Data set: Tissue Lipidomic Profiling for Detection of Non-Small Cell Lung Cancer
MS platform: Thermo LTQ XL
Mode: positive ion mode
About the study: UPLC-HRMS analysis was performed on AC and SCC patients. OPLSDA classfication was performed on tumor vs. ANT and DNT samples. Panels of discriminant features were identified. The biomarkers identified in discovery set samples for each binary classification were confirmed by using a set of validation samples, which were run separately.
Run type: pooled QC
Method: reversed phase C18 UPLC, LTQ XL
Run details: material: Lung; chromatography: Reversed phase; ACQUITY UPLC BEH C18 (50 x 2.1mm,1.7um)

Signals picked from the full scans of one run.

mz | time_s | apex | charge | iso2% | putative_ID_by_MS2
280.2634 | 66 | 1.6e6 | 1 | - | C18H34NO+
358.3676 | 66 | 9.6e5 | - | - | C22H48NO2+
354.3361 | 66 | 2.9e5 | - | - |
297.2897 | 66 | 2.4e5 | - | - |
488.3924 | 66 | 1.6e4 | 1 | - |
282.2789 | 74 | 5.0e6 | 1 | - |
299.3052 | 74 | 6.8e5 | - | - |
256.2633 | 74 | 3.8e5 | - | - |
526.3120 | 74 | 1.7e5 | 1 | - |
189.1019 | 74 | 1.6e5 | - | - |
482.3230 | 80 | 3.6e6 | - | - |
406.3282 | 80 | 3.9e5 | 1 | - |
134.0441 | 98 | 2.4e4 | - | - |
790.5559 | 98 | 2.2e4 | - | - |
619.6129 | 106 | 1.8e6 | 1 | - |
284.2946 | 106 | 7.1e5 | - | - |
391.2835 | 106 | 2.9e5 | - | - |
186.0434 | 106 | 1.3e5 | - | - |
647.6432 | 106 | 9.3e4 | - | - |
814.5556 | 106 | 1.6e4 | - | - |
336.3256 | 115 | 2.7e5 | - | - |
167.0124 | 124 | 1.7e5 | - | - |
130.1584 | 124 | 2.2e4 | - | - |
103.1223 | 141 | 7.6e4 | - | - |
125.9856 | 141 | 6.3e4 | - | - |
184.0730 | 150 | 1.1e5 | - | - |
177.0334 | 150 | 9.5e4 | - | - |
170.0658 | 150 | 7.9e4 | - | - |
151.0348 | 150 | 3.4e4 | - | - |
675.6762 | 168 | 5.4e6 | 1 | - |
338.3413 | 168 | 2.7e6 | 1 | - |
355.3678 | 168 | 3.8e5 | - | - |
406.3282 | 168 | 1.9e5 | 1 | - |
772.5464 | 168 | 2.5e4 | - | - |
383.3986 | 177 | 2.5e4 | 1 | - |
102.1271 | 186 | 4.6e5 | - | - |
488.3935 | 195 | 2.8e5 | - | - |
516.4248 | 195 | 2.1e5 | - | - |
250.9556 | 195 | 1.8e4 | - | - |
102.1271 | 204 | 3.9e5 | - | - |
